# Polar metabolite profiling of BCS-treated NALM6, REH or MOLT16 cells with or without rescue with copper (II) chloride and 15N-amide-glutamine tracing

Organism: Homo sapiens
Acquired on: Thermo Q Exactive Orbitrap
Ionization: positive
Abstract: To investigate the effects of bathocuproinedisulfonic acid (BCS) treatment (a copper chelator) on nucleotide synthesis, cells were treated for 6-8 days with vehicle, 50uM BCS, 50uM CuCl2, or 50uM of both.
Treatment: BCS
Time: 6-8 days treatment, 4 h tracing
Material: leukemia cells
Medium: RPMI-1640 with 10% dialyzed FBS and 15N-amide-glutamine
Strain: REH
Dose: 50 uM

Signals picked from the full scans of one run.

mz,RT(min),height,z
111.493,3.87,1.3e5,-
306.005,3.87,1.3e5,-
256.966,3.87,1.1e5,-
399.102,3.87,8.6e4,-
150.113,3.90,1.6e5,-
329.097,3.90,9.8e4,-
124.083,3.92,3.5e5,-
257.090,3.92,2.7e5,-
229.081,3.92,1.7e5,-
97.064,3.92,1.2e5,-
180.096,3.92,9.4e4,-
128.107,3.92,9.0e4,-
171.077,3.95,1.0e6,-
301.102,3.95,8.9e5,-
151.087,3.95,4.5e5,-
124.083,3.95,3.4e5,-
173.064,3.95,1.6e5,-
187.072,3.95,1.6e5,-
140.034,3.95,1.3e5,-
262.091,3.95,1.3e5,-
345.117,3.95,1.2e5,-
72.044,3.95,1.0e5,-
206.083,3.95,9.2e4,-
290.239,3.95,9.0e4,-
257.184,3.95,8.7e4,-
335.105,3.97,6.0e5,-
155.045,3.97,2.7e5,-
487.005,3.97,1.6e5,-
446.221,3.97,1.1e5,-
270.096,3.97,8.7e4,-
215.066,3.99,4.2e5,-
513.020,3.99,1.5e5,-
181.072,3.99,1.1e5,-
88.022,3.99,1.0e5,-
257.090,4.02,3.0e5,-
184.072,4.02,2.5e5,-
190.071,4.02,1.2e5,-
173.056,4.02,1.1e5,-
270.090,4.04,2.4e5,-
411.943,4.07,2.2e5,-
449.968,4.09,3.9e5,-
303.070,4.09,1.5e5,-
268.092,4.09,1.5e5,-
420.317,4.09,1.3e5,-
744.552,4.09,1.2e5,-
164.056,4.09,1.1e5,-
207.124,4.09,8.7e4,-
335.014,4.09,8.6e4,-
130.050,4.11,8.8e5,-
146.045,4.11,1.5e5,-
98.048,4.11,1.5e5,-
844.942,4.11,1.0e5,-
302.105,4.14,1.2e5,-
147.092,4.14,1.1e5,-
157.097,4.16,4.6e5,-
162.076,4.16,4.3e5,-
137.059,4.16,4.2e5,-
257.065,4.16,3.5e5,-
285.053,4.16,2.1e5,-
428.950,4.16,1.8e5,-
445.726,4.16,1.4e5,-
284.294,4.16,9.9e4,-
90.547,4.16,9.9e4,-
251.185,4.16,9.7e4,-
86.084,4.19,1.6e5,-
90.108,4.19,1.6e5,-
175.090,4.19,9.7e4,-
113.107,4.19,9.6e4,-
163.112,4.19,9.5e4,-
413.782,4.19,9.3e4,-
358.367,4.19,9.1e4,-
752.551,4.19,8.9e4,-
412.935,4.21,2.1e5,-
199.072,4.21,1.5e5,-
398.976,4.21,1.0e5,-
352.320,4.21,9.7e4,-
171.088,4.21,9.5e4,-
276.195,4.21,9.5e4,-
124.083,4.24,4.0e5,-
124.051,4.24,3.0e5,-
433.329,4.24,1.2e5,-
164.101,4.24,1.2e5,-
338.340,4.24,1.1e5,-
123.075,4.24,8.2e4,-
217.082,4.28,2.8e5,-
449.980,4.28,1.5e5,-
286.091,4.28,1.5e5,-
212.038,4.28,1.4e5,-
139.050,4.31,4.8e5,-
127.039,4.31,1.7e5,-
809.583,4.31,9.9e4,-
869.938,4.31,9.2e4,-
194.093,4.31,8.0e4,-
180.113,4.33,8.7e4,-
163.133,4.36,1.2e5,-
88.022,4.36,1.2e5,-
218.139,4.36,1.1e5,-
130.061,4.36,8.1e4,-
300.063,4.36,8.0e4,-
203.055,4.38,1.9e5,-
355.004,4.38,1.4e5,-
201.051,4.38,1.2e5,-
442.036,4.40,3.0e5,-
90.108,4.40,1.7e5,-
428.950,4.40,9.3e4,-
355.112,4.40,7.6e4,-
124.082,4.43,3.1e5,-
327.117,4.43,1.1e5,-
158.190,4.45,1.5e5,-
200.184,4.45,1.1e5,-
170.097,4.48,1.5e5,-
103.955,4.48,1.1e5,-
90.547,4.48,1.0e5,-
102.091,4.48,7.9e4,-
312.114,4.50,9.6e4,-
200.056,4.50,9.5e4,-
128.034,4.52,1.3e5,-
446.002,4.55,2.2e5,-
297.154,4.55,1.0e5,-
193.061,4.55,8.3e4,-
102.066,4.57,4.2e5,-
278.086,4.57,3.7e5,-
179.082,4.57,2.7e5,-
266.058,4.57,2.2e5,-
288.090,4.57,1.4e5,-
334.112,4.57,1.4e5,-
362.079,4.57,1.2e5,-
420.317,4.57,1.2e5,-
116.071,4.57,1.1e5,-
221.121,4.57,1.1e5,-
347.107,4.57,1.1e5,-
227.103,4.57,1.0e5,-
218.066,4.57,9.7e4,-
126.074,4.57,9.7e4,-
146.081,4.57,9.4e4,-
259.092,4.60,1.6e5,-
241.155,4.60,1.5e5,-
869.938,4.60,1.4e5,-
90.218,4.60,7.6e4,-
229.199,4.62,1.2e5,-
459.974,4.62,8.4e4,-
124.092,4.65,3.1e5,-
124.082,4.65,2.3e5,-
158.045,4.67,5.5e5,-
283.027,4.67,1.4e5,-
90.218,4.67,1.0e5,-
320.022,4.67,9.7e4,-
282.053,4.69,1.9e5,-
166.061,4.69,1.3e5,-
274.103,4.69,1.1e5,-
413.788,4.69,1.0e5,-
576.003,4.72,3.7e5,1
180.066,4.72,3.1e5,-
230.113,4.72,3.0e5,-
380.963,4.72,2.1e5,-
479.032,4.72,1.9e5,-
414.227,4.72,1.9e5,-
151.050,4.72,1.0e5,-
306.081,4.72,1.0e5,-
309.226,4.72,1.0e5,-
90.547,4.72,9.7e4,-
152.034,4.72,9.0e4,-
103.955,4.72,8.9e4,-
99.079,4.74,3.8e5,-
131.082,4.77,9.9e5,-
117.066,4.77,9.8e5,-
170.093,4.77,9.5e5,-
152.082,4.77,9.3e5,-
128.082,4.77,9.2e5,-
115.087,4.77,7.9e5,-
169.109,4.77,7.9e5,-
102.066,4.77,7.6e5,-
145.097,4.77,7.4e5,-
130.098,4.77,7.3e5,-
319.019,4.77,6.9e5,-
144.077,4.77,6.2e5,-
114.066,4.77,6.1e5,-
181.109,4.77,5.9e5,-
197.104,4.77,5.9e5,-
141.077,4.77,5.8e5,-
182.093,4.77,5.8e5,-
168.113,4.77,5.7e5,-
175.098,4.77,5.5e5,-
193.109,4.77,5.4e5,-
183.088,4.77,5.4e5,-
168.077,4.77,5.2e5,-
195.123,4.77,5.1e5,-
209.103,4.77,5.1e5,-
164.082,4.77,5.0e5,-
142.061,4.77,5.0e5,-
206.104,4.77,5.0e5,-
116.082,4.77,4.9e5,-
184.108,4.77,4.9e5,-
222.098,4.77,4.8e5,-
123.067,4.77,4.8e5,-
158.093,4.77,4.7e5,-
225.069,4.77,4.7e5,-
294.053,4.77,4.6e5,-
194.104,4.77,4.5e5,-
195.088,4.77,4.4e5,-
144.113,4.77,4.4e5,-
139.087,4.77,4.2e5,-
84.056,4.77,4.0e5,-
191.093,4.77,4.0e5,-
172.108,4.77,3.9e5,-
185.104,4.77,3.9e5,-
134.071,4.77,3.8e5,-
171.088,4.77,3.8e5,-
177.114,4.77,3.7e5,-
129.103,4.77,3.6e5,-
148.087,4.77,3.6e5,-
99.092,4.77,3.6e5,-
130.061,4.77,3.4e5,-
791.962,4.77,3.4e5,-
178.098,4.77,3.3e5,-
208.119,4.77,3.3e5,-
238.082,4.77,3.2e5,-
169.072,4.77,3.2e5,-
196.108,4.77,3.2e5,-
186.087,4.77,3.2e5,-
100.051,4.77,3.2e5,-
100.087,4.77,3.1e5,-
75.055,4.77,3.1e5,-
218.104,4.77,3.1e5,-
223.119,4.77,3.1e5,-
183.124,4.77,3.0e5,-
172.072,4.77,3.0e5,-
176.093,4.77,2.9e5,-
154.061,4.77,2.8e5,-
180.077,4.77,2.8e5,-
146.093,4.77,2.8e5,-
165.066,4.77,2.7e5,-
205.108,4.77,2.7e5,-
281.033,4.77,2.7e5,-
198.088,4.77,2.7e5,-
182.104,4.77,2.7e5,-
213.098,4.77,2.6e5,-
221.103,4.77,2.6e5,-
180.113,4.77,2.5e5,-
188.093,4.77,2.5e5,-
141.102,4.77,2.5e5,-
177.077,4.77,2.5e5,-
245.113,4.77,2.4e5,-
200.103,4.77,2.4e5,-
212.103,4.77,2.4e5,-
103.050,4.77,2.4e5,-
161.092,4.77,2.3e5,-
181.072,4.77,2.3e5,-
224.114,4.77,2.3e5,-
189.114,4.77,2.2e5,-
295.048,4.77,2.2e5,-
232.119,4.77,2.2e5,-
135.067,4.77,2.2e5,-
150.066,4.77,2.2e5,-
382.998,4.77,2.2e5,-
211.119,4.77,2.1e5,-
612.996,4.77,2.1e5,-
225.098,4.77,2.1e5,-
114.055,4.77,2.0e5,-
467.032,4.77,2.0e5,-
238.130,4.77,1.9e5,-
234.098,4.77,1.9e5,-
152.118,4.77,1.9e5,-
270.053,4.77,1.9e5,-
233.113,4.77,1.9e5,-
250.129,4.77,1.9e5,-
398.975,4.77,1.9e5,-
149.060,4.77,1.8e5,-
199.083,4.77,1.8e5,-
216.124,4.77,1.8e5,-
227.114,4.77,1.8e5,-
210.087,4.77,1.8e5,-
280.074,4.77,1.8e5,-
321.063,4.77,1.8e5,-
108.056,4.77,1.8e5,-
139.123,4.77,1.8e5,-
207.088,4.77,1.7e5,-
139.062,4.77,1.7e5,-
184.072,4.77,1.7e5,-
298.048,4.77,1.7e5,-
162.103,4.77,1.7e5,-
248.113,4.77,1.7e5,-
222.135,4.77,1.7e5,-
133.061,4.77,1.5e5,-
199.119,4.77,1.5e5,-
211.083,4.77,1.5e5,-
217.108,4.77,1.5e5,-
127.098,4.77,1.5e5,-
151.062,4.77,1.4e5,-
266.022,4.77,1.4e5,-
395.993,4.77,1.4e5,-
409.015,4.77,1.3e5,-
219.057,4.77,1.3e5,-
207.124,4.79,3.3e5,-
194.093,4.79,2.7e5,-
184.007,4.79,2.7e5,-
167.154,4.79,2.4e5,-
181.991,4.79,2.1e5,-
217.119,4.79,2.0e5,-
236.114,4.79,1.9e5,-
187.108,4.79,1.5e5,-
174.057,4.79,1.4e5,-
90.547,4.79,1.0e5,-
290.240,4.79,9.4e4,-
124.091,4.81,3.9e5,-
184.061,4.81,3.8e5,-
118.065,4.81,2.2e5,-
187.181,4.81,1.4e5,-
604.058,4.81,1.1e5,-
243.023,4.81,1.1e5,-
228.232,4.81,8.0e4,-
209.056,4.84,1.5e5,-
131.049,4.84,9.6e4,-
176.122,4.84,8.0e4,-
128.101,4.86,6.1e5,-
273.118,4.86,1.1e5,-
178.123,4.86,1.0e5,-
212.165,4.86,1.0e5,-
544.034,4.89,8.1e5,-
111.081,4.89,2.2e5,-
572.085,4.89,1.4e5,-
202.091,4.89,1.4e5,-
362.973,4.89,1.1e5,-
128.107,4.89,8.9e4,-
229.199,4.89,8.9e4,-
227.183,4.89,8.7e4,-
327.007,4.89,8.4e4,-
269.076,4.89,8.3e4,-
379.971,4.91,3.0e5,-
124.082,4.91,2.8e5,-
869.938,4.91,9.3e4,-
732.551,4.91,8.9e4,-
124.124,4.94,1.4e5,-
185.056,4.94,1.3e5,-
126.094,4.94,9.6e4,-
546.030,4.94,7.9e4,-
373.123,4.96,9.1e4,-
355.112,4.96,8.6e4,-
545.037,4.98,2.1e5,-
234.097,4.98,1.1e5,-
346.977,4.98,9.8e4,-
336.022,5.01,3.1e5,-
243.060,5.01,2.8e5,-
173.038,5.01,2.7e5,-
455.032,5.01,2.3e5,-
398.975,5.01,1.9e5,-
97.064,5.01,1.2e5,-
353.116,5.01,1.1e5,-
98.047,5.01,9.3e4,-
251.185,5.01,9.2e4,-
398.009,5.01,8.4e4,-
173.082,5.01,8.2e4,-
940.002,5.01,8.2e4,-
121.069,5.01,8.1e4,-
168.066,5.03,8.5e5,1
234.060,5.03,1.5e5,-
103.039,5.03,1.0e5,-
157.061,5.06,8.1e5,-
119.082,5.08,2.1e5,-
230.066,5.08,8.1e4,-
254.095,5.08,7.7e4,-
97.076,5.10,6.2e5,-
110.071,5.10,5.3e5,-
103.087,5.10,4.6e5,-
111.092,5.10,4.3e5,-
128.118,5.10,3.8e5,-
115.087,5.10,2.8e5,-
206.066,5.10,1.6e5,-
144.113,5.10,1.4e5,-
182.045,5.10,1.3e5,-
190.072,5.10,1.0e5,-
310.067,5.10,8.8e4,-
367.003,5.13,5.5e5,-
267.043,5.13,2.8e5,-
158.093,5.13,2.4e5,-
348.993,5.13,1.3e5,-
467.032,5.13,1.3e5,-
189.114,5.13,1.3e5,-
581.009,5.13,1.3e5,-
90.547,5.13,1.3e5,-
610.980,5.13,1.2e5,-
223.119,5.13,1.2e5,-
236.114,5.13,1.1e5,-
210.088,5.13,1.1e5,-
733.000,5.13,1.1e5,-
161.092,5.13,1.1e5,-
320.022,5.13,1.0e5,-
157.097,5.13,1.0e5,-
140.017,5.13,9.9e4,-
102.091,5.13,7.6e4,-
202.071,5.15,9.0e5,1
100.063,5.15,3.8e5,-
220.082,5.15,2.8e5,-
99.075,5.18,3.7e5,-
124.082,5.18,3.3e5,-
124.124,5.18,1.7e5,-
365.993,5.18,1.7e5,-
166.050,5.18,1.5e5,-
98.048,5.18,1.3e5,-
680.474,5.18,9.1e4,-
